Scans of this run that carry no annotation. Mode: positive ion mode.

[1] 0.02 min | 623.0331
623.032: 100; 540.006: 82; 477.991: 32; 558.016: 30; 393.970: 24; 331.953: 14; 475.992: 14; 541.009: 13; 351.962: 13; 455.993: 11; 413.979: 11; 457.983: 7; 289.946: 7; 311.948: 6; 602.019: 5; 373.961: 5; 309.954: 5; 415.977: 4

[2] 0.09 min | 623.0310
623.033: 100; 540.005: 82; 477.991: 28; 558.018: 28; 475.993: 14; 415.973: 14; 455.983: 13; 393.971: 12; 541.005: 12; 413.975: 11; 331.956: 8; 457.978: 7; 289.944: 6; 351.958: 5; 290.932: 5; 333.950: 5; 411.986: 4; 478.993: 4

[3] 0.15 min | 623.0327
623.032: 100; 540.007: 75; 477.988: 32; 558.016: 25; 475.998: 17; 393.972: 16; 455.990: 15; 415.972: 14; 413.976: 13; 331.951: 13; 541.012: 12; 329.960: 5; 373.966: 5; 457.982: 5; 351.963: 5; 291.940: 4; 289.945: 4; 494.009: 4

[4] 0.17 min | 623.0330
623.030: 100; 540.008: 82; 477.988: 39; 558.019: 30; 475.995: 20; 393.972: 14; 455.985: 12; 331.954: 10; 415.974: 10; 413.976: 7; 351.962: 7; 373.966: 7; 457.983: 7; 541.006: 7; 287.949: 6; 289.946: 6; 204.971: 5; 267.945: 5

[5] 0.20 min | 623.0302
623.029: 100; 540.005: 100; 477.988: 50; 558.017: 47; 393.972: 22; 475.993: 20; 415.974: 19; 455.985: 14; 331.958: 13; 457.989: 11; 413.975: 11; 541.008: 10; 292.919: 8; 290.925: 8; 353.952: 7; 373.967: 6; 125.992: 6; 416.948: 5

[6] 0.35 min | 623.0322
623.031: 100; 540.007: 79; 477.988: 32; 558.018: 31; 475.993: 20; 393.972: 17; 331.955: 16; 413.975: 12; 541.006: 11; 455.987: 11; 351.956: 9; 415.972: 9; 289.944: 7; 290.929: 6; 269.939: 5; 204.975: 4; 395.975: 4

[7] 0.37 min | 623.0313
623.035: 100; 540.007: 79; 477.987: 23; 558.017: 19; 475.995: 18; 455.988: 16; 413.978: 13; 541.007: 12; 415.975: 11; 393.972: 10; 289.943: 10; 331.959: 9; 457.987: 9; 351.958: 8; 125.992: 7; 395.973: 4; 391.978: 4; 269.943: 4

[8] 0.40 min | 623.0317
623.031: 100; 540.006: 89; 558.014: 26; 477.991: 25; 475.994: 17; 393.970: 15; 455.989: 14; 541.007: 11; 331.955: 9; 415.970: 8; 413.977: 8; 353.959: 6; 329.963: 5; 269.939: 5; 290.929: 5; 309.954: 5; 478.986: 5; 414.977: 4

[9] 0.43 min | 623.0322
623.033: 100; 540.006: 89; 477.990: 35; 558.018: 23; 475.993: 20; 393.973: 18; 455.981: 14; 415.973: 11; 541.011: 10; 413.975: 10; 331.952: 9; 457.984: 6; 352.941: 6; 351.959: 6; 478.993: 6; 353.954: 5; 311.948: 5; 290.924: 4

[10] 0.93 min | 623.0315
623.032: 100; 540.007: 67; 477.989: 36; 558.015: 19; 475.996: 17; 455.986: 13; 413.976: 13; 393.970: 12; 541.010: 9; 331.958: 9; 415.974: 6; 478.986: 6; 351.962: 6; 311.951: 5; 289.944: 4; 290.925: 4; 329.965: 4; 411.979: 4

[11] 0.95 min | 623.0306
623.032: 100; 540.006: 75; 477.989: 37; 558.018: 25; 475.994: 19; 393.970: 19; 455.987: 16; 331.957: 13; 413.976: 12; 415.971: 12; 541.013: 9; 290.922: 5; 333.951: 5; 373.966: 5; 287.951: 4; 457.988: 4; 478.987: 4; 125.993: 4

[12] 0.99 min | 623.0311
623.033: 100; 540.007: 86; 477.991: 27; 475.995: 23; 558.013: 15; 393.971: 13; 455.985: 12; 413.979: 11; 415.976: 9; 541.010: 8; 289.943: 8; 331.951: 7; 352.950: 6; 353.960: 4; 411.987: 4; 291.938: 4; 478.988: 4; 476.999: 4

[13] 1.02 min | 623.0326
623.030: 100; 540.007: 87; 477.989: 30; 558.014: 23; 475.995: 15; 393.968: 13; 455.989: 12; 415.975: 9; 541.015: 9; 413.973: 8; 331.955: 8; 351.961: 5; 329.960: 4; 353.966: 4; 478.985: 4; 416.973: 4; 289.944: 4; 287.945: 4

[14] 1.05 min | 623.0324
623.031: 100; 540.006: 86; 477.990: 35; 558.017: 27; 393.971: 15; 475.993: 15; 455.990: 15; 413.977: 11; 541.002: 11; 415.976: 10; 331.955: 10; 353.957: 8; 391.971: 6; 457.979: 6; 287.947: 6; 351.960: 5; 289.943: 5; 559.016: 4

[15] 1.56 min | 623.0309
623.032: 100; 540.008: 91; 477.990: 40; 558.018: 31; 393.972: 22; 413.979: 22; 475.995: 20; 455.987: 16; 541.004: 12; 415.974: 12; 331.952: 9; 411.983: 7; 457.980: 6; 269.936: 6; 248.984: 5; 395.965: 5; 559.022: 5; 333.948: 5

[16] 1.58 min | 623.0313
623.031: 100; 540.006: 72; 558.019: 30; 475.994: 21; 393.971: 21; 477.986: 18; 455.988: 16; 413.978: 14; 541.002: 12; 415.971: 11; 331.954: 8; 351.960: 7; 289.945: 6; 457.981: 5; 329.960: 4; 333.951: 4; 478.983: 4; 395.968: 4

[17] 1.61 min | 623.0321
623.035: 100; 540.009: 77; 558.017: 34; 477.990: 29; 475.991: 20; 455.991: 20; 393.971: 19; 331.953: 17; 541.005: 15; 415.973: 11; 351.958: 10; 413.978: 7; 478.985: 6; 311.947: 5; 559.016: 5; 373.968: 5; 353.956: 5; 329.959: 5

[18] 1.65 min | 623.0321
623.031: 100; 540.008: 89; 477.991: 37; 558.016: 36; 475.992: 25; 455.989: 21; 413.981: 19; 393.972: 15; 415.973: 11; 351.962: 10; 331.951: 9; 457.976: 9; 541.008: 8; 289.942: 7; 478.983: 6; 245.936: 6; 371.965: 5; 352.961: 5

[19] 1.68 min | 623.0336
623.032: 100; 540.006: 100; 558.019: 39; 477.991: 30; 475.999: 22; 455.983: 18; 393.972: 17; 413.978: 13; 331.953: 12; 541.012: 10; 351.960: 8; 415.971: 5; 559.017: 5; 478.973: 4; 269.937: 4

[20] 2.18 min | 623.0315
623.031: 100; 540.004: 91; 477.989: 33; 558.015: 24; 475.993: 20; 393.969: 18; 455.986: 17; 541.010: 16; 413.977: 13; 415.970: 12; 351.962: 9; 274.934: 8; 331.950: 8; 457.985: 7; 353.961: 6; 290.929: 5; 559.019: 5; 311.948: 5

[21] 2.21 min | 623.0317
623.030: 100; 540.007: 88; 477.987: 24; 558.015: 22; 393.971: 22; 475.994: 19; 455.987: 15; 415.975: 10; 413.978: 10; 331.955: 7; 541.013: 7; 353.956: 6; 351.964: 6; 559.017: 6; 289.944: 5; 333.952: 4; 311.951: 4; 332.955: 3

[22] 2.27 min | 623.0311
623.034: 100; 540.007: 84; 477.990: 31; 558.015: 25; 475.992: 22; 393.976: 19; 413.975: 12; 415.970: 12; 541.012: 9; 455.988: 9; 351.958: 8; 331.957: 7; 457.981: 7; 353.959: 7; 290.927: 5; 373.969: 5; 329.957: 5; 291.939: 4

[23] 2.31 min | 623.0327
623.031: 100; 540.005: 79; 477.991: 29; 558.016: 22; 475.991: 21; 393.973: 19; 541.007: 15; 455.988: 15; 331.953: 12; 415.975: 10; 413.981: 8; 289.941: 6; 351.958: 6; 353.959: 5; 267.941: 5; 395.967: 4; 457.986: 4; 478.981: 4

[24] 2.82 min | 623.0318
623.033: 100; 540.008: 81; 477.990: 34; 558.015: 33; 393.972: 21; 475.993: 19; 455.986: 16; 415.973: 14; 541.012: 13; 331.953: 10; 413.976: 8; 457.980: 7; 323.149: 7; 337.111: 6; 289.943: 6; 287.947: 4; 337.167: 4; 351.961: 4

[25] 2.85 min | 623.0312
623.032: 100; 540.007: 74; 477.987: 32; 558.018: 26; 455.990: 19; 393.971: 19; 475.994: 12; 413.982: 11; 415.971: 11; 351.963: 7; 331.953: 7; 337.108: 7; 290.926: 6; 541.008: 6; 559.017: 5; 291.937: 5; 289.942: 5; 209.080: 5

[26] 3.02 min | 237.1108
191.070: 100; 151.039: 22; 192.074: 20; 135.080: 12; 217.086: 11; 235.099: 8; 176.046: 6; 163.074: 6; 181.078: 4; 237.110: 4; 109.068: 4; 149.104: 3; 137.095: 3; 133.103: 3; 107.086: 3

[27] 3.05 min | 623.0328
540.005: 100; 623.030: 89; 477.990: 39; 558.017: 24; 475.992: 17; 455.990: 14; 415.974: 14; 393.970: 12; 413.980: 10; 541.009: 9; 351.959: 9; 478.991: 8; 331.956: 8; 365.157: 6; 274.930: 6; 307.149: 5; 291.936: 4; 457.978: 4

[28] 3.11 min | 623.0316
623.032: 100; 350.224: 94; 540.005: 82; 477.988: 30; 558.016: 27; 351.225: 23; 393.970: 18; 455.988: 17; 413.978: 11; 475.991: 11; 541.016: 10; 478.994: 7; 415.971: 7; 351.960: 6; 457.979: 5; 353.958: 5; 339.146: 5; 333.948: 4

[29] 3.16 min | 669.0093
345.002: 100; 346.999: 60; 346.004: 15; 348.997: 10; 364.988: 10; 274.999: 7; 169.978: 6; 348.003: 6; 171.974: 6; 366.986: 4; 276.996: 4

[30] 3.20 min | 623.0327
623.034: 100; 540.005: 62; 558.018: 23; 477.988: 16; 393.977: 15; 413.975: 13; 475.994: 13; 415.969: 12; 455.989: 9; 541.008: 7; 289.944: 6; 331.959: 6; 351.959: 5; 353.951: 5; 349.966: 4; 457.992: 4; 414.979: 4; 341.149: 3

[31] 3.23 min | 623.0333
623.030: 100; 540.007: 77; 477.987: 26; 558.017: 25; 475.995: 18; 393.973: 15; 541.006: 12; 413.976: 11; 455.986: 10; 331.956: 9; 351.964: 8; 415.978: 7; 457.980: 7; 289.947: 6; 295.150: 5; 247.930: 5; 395.958: 5; 245.938: 5

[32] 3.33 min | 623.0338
623.033: 100; 540.004: 94; 477.990: 43; 393.971: 36; 558.019: 34; 455.990: 20; 475.995: 14; 541.013: 13; 457.984: 12; 331.957: 10; 413.979: 10; 415.974: 9; 289.944: 9; 311.146: 8; 209.079: 8; 307.159: 7; 333.951: 7; 292.927: 6

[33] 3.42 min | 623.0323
623.035: 100; 540.009: 85; 477.991: 37; 558.020: 29; 475.993: 23; 393.971: 19; 455.988: 15; 415.975: 15; 457.985: 9; 351.965: 9; 413.974: 8; 331.957: 7; 541.004: 6; 323.154: 6; 341.158: 6; 181.085: 5; 193.084: 5; 349.168: 4

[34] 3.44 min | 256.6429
190.087: 100; 199.093: 43; 220.098: 27; 229.103: 19; 208.098: 16; 211.092: 14; 181.082: 12; 192.138: 12; 188.035: 8; 161.065: 8; 174.128: 7; 204.139: 7; 218.119: 6; 167.084: 5; 217.050: 5; 173.120: 5; 161.049: 5; 175.026: 4

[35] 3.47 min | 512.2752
435.229: 100; 495.247: 68; 512.277: 61; 436.232: 30; 496.253: 21; 477.237: 7; 452.255: 7; 267.120: 6; 206.119: 6; 437.233: 6; 192.138: 4; 123.040: 4; 209.078: 4; 497.255: 4; 311.147: 4; 177.056: 3; 140.072: 3

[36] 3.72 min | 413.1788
151.039: 100; 209.081: 26; 223.098: 20; 123.041: 14; 152.043: 11; 109.064: 9; 121.064: 8; 307.670: 7; 211.095: 6; 283.116: 6; 251.088: 6; 137.056: 6; 245.048: 6; 165.056: 5; 326.049: 5; 195.108: 5; 177.088: 5; 169.086: 5

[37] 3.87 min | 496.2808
419.233: 100; 479.255: 38; 496.281: 34; 420.237: 30; 480.257: 14; 436.258: 11; 142.086: 5; 176.143: 5; 421.241: 4; 461.245: 4; 437.255: 3

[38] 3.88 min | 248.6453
182.090: 100; 233.079: 41; 191.095: 27; 176.145: 11; 221.100: 10; 174.128: 8; 149.094: 7; 120.092: 7; 175.036: 6; 205.088: 6; 123.085: 6; 181.086: 5; 151.081: 5

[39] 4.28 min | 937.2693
937.268: 100; 935.270: 68

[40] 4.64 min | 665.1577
577.143: 100; 579.140: 93; 578.146: 33; 580.142: 26; 581.137: 20; 665.159: 13; 623.149: 5; 625.146: 5; 582.133: 3

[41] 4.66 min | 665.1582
577.142: 100; 579.141: 84; 578.146: 31; 580.142: 27; 581.136: 18; 665.158: 10; 623.148: 6; 625.144: 5; 582.135: 3

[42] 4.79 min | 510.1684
422.153: 100; 424.151: 27; 423.157: 26; 425.149: 12; 351.191: 9; 378.091: 7; 468.157: 7; 510.170: 6; 309.181: 6; 432.179: 5; 209.080: 5; 251.118: 4; 139.074: 4; 123.082: 3; 179.108: 3; 267.126: 3

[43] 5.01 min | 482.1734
394.158: 100; 396.155: 34; 395.161: 28; 397.153: 8; 350.095: 8; 440.162: 5; 482.174: 5; 404.189: 3

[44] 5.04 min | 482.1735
394.158: 100; 395.163: 29; 396.155: 29; 397.151: 9; 350.095: 8; 440.162: 6; 442.159: 4; 181.083: 3; 405.188: 3

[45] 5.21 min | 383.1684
311.201: 100; 339.123: 20; 312.203: 18; 150.056: 16; 312.171: 11; 296.175: 10; 354.146: 7; 255.125: 7; 323.169: 7; 254.164: 6; 282.161: 6; 355.190: 6; 209.079: 6; 267.139: 6; 164.080: 6; 137.056: 6; 253.124: 5; 337.182: 5

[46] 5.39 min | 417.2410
150.055: 100; 106.065: 16; 151.058: 11; 132.045: 5; 113.061: 4; 99.045: 4; 123.082: 4; 139.074: 3; 305.111: 3

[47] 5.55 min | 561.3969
561.396: 100; 197.080: 12; 209.077: 11; 179.107: 8; 181.085: 8; 253.105: 8; 99.044: 7; 237.110: 7; 97.062: 7; 559.323: 7; 253.140: 7; 211.098: 7; 313.161: 7; 153.054: 6; 123.042: 6; 223.093: 6; 169.088: 6; 109.066: 6

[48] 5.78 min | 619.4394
619.440: 100; 540.006: 44; 329.160: 16; 123.082: 15; 477.992: 14; 137.058: 12; 139.078: 10; 123.044: 10; 558.014: 9; 197.078: 9; 475.992: 9; 455.984: 9; 237.108: 8; 151.076: 7; 209.078: 7; 193.084: 7; 541.013: 7; 393.978: 7

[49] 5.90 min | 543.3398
407.241: 100; 408.243: 21; 543.339: 20; 123.043: 17; 181.085: 14; 237.110: 13; 209.076: 10; 295.156: 10; 197.081: 9; 179.066: 8; 139.075: 7; 179.102: 7; 329.153: 7; 311.143: 6; 137.060: 6; 283.118: 6; 195.098: 6; 295.123: 6

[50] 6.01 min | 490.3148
490.315: 100; 488.300: 24; 487.371: 8; 434.250: 8; 432.242: 4; 488.367: 4; 123.042: 3; 137.058: 2; 435.255: 2; 97.066: 2; 193.082: 2; 197.100: 2; 123.082: 2; 255.116: 2; 169.106: 2; 249.114: 2; 487.318: 2; 137.094: 2

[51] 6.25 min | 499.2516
123.042: 100; 181.084: 90; 255.120: 73; 237.110: 73; 137.058: 72; 179.105: 45; 209.078: 44; 223.095: 44; 197.081: 38; 235.130: 37; 295.155: 37; 497.277: 36; 164.080: 35; 499.247: 33; 369.187: 26; 195.100: 26; 191.068: 25; 193.082: 24

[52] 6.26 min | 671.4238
671.423: 100; 407.241: 46; 360.216: 43; 361.219: 8; 408.245: 8; 615.358: 5; 123.043: 3; 151.074: 2; 181.084: 2; 255.120: 2; 616.359: 2; 237.112: 2; 669.411: 2; 311.145: 2; 195.099: 2; 193.085: 2; 209.081: 1; 137.058: 1

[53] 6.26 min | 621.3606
621.360: 100; 521.309: 8; 540.006: 6; 619.434: 5; 477.991: 5; 618.359: 5; 565.302: 4; 123.043: 3; 558.020: 3; 619.366: 3; 522.308: 3; 544.292: 2; 519.300: 2; 209.079: 2; 193.086: 2; 313.165: 2; 475.994: 2; 393.971: 2

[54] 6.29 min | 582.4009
232.134: 100; 230.119: 84; 276.124: 74; 322.130: 57; 304.119: 37; 294.136: 30; 248.129: 25; 204.139: 24; 169.050: 19; 202.124: 16; 277.126: 15; 258.113: 15; 233.138: 14; 231.121: 12; 323.133: 10; 278.140: 9; 260.130: 9; 203.108: 9

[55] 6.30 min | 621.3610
621.362: 100; 540.003: 46; 619.438: 32; 123.042: 18; 477.991: 15; 181.086: 15; 475.992: 15; 558.018: 11; 137.060: 11; 209.079: 10; 197.079: 10; 541.006: 10; 223.094: 9; 521.311: 9; 337.165: 9; 619.376: 8; 237.112: 8; 307.149: 8

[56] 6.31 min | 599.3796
546.305: 100; 322.130: 66; 548.322: 62; 232.135: 57; 230.119: 56; 276.124: 51; 302.104: 29; 209.078: 29; 123.041: 27; 304.117: 27; 181.083: 22; 547.313: 19; 294.135: 19; 195.101: 17; 323.137: 16; 248.127: 15; 277.128: 15; 237.111: 15

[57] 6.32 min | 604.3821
602.367: 100; 604.382: 80; 546.304: 12; 548.319: 8; 547.309: 3

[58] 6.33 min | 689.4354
689.435: 100; 633.377: 6; 181.084: 4; 329.158: 4; 197.079: 3; 195.101: 3; 123.041: 3; 137.059: 3; 517.329: 3; 139.074: 3; 387.195: 2; 255.122: 2; 313.166: 2; 209.081: 2; 223.094: 2; 518.329: 2; 634.371: 2; 237.111: 2

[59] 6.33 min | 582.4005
230.119: 100; 276.124: 50; 302.103: 28; 123.041: 19; 231.120: 14; 274.109: 13; 209.080: 12; 179.033: 11; 322.131: 10; 258.115: 9; 260.087: 9; 320.114: 8; 237.111: 8; 294.139: 8; 195.100: 8; 249.114: 8; 304.120: 8; 332.187: 8

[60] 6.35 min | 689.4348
689.434: 100; 123.043: 17; 353.179: 10; 329.159: 9; 137.057: 8; 181.085: 8; 633.380: 7; 279.103: 7; 307.102: 7; 517.325: 6; 387.200: 6; 183.063: 6; 255.119: 6; 197.080: 6; 193.085: 6; 251.108: 5; 381.172: 5; 311.147: 5

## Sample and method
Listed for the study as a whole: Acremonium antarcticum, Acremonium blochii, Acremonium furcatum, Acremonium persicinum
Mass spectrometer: impact HD
Preparation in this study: Fungi grown on Cheerios-based medium, extracted, analysed by LC-MS/MS on a Bruker impact HD QTOF.
Medium: Cheerios-based medium
Method: LC-MS/MS, Bruker impact HD
Data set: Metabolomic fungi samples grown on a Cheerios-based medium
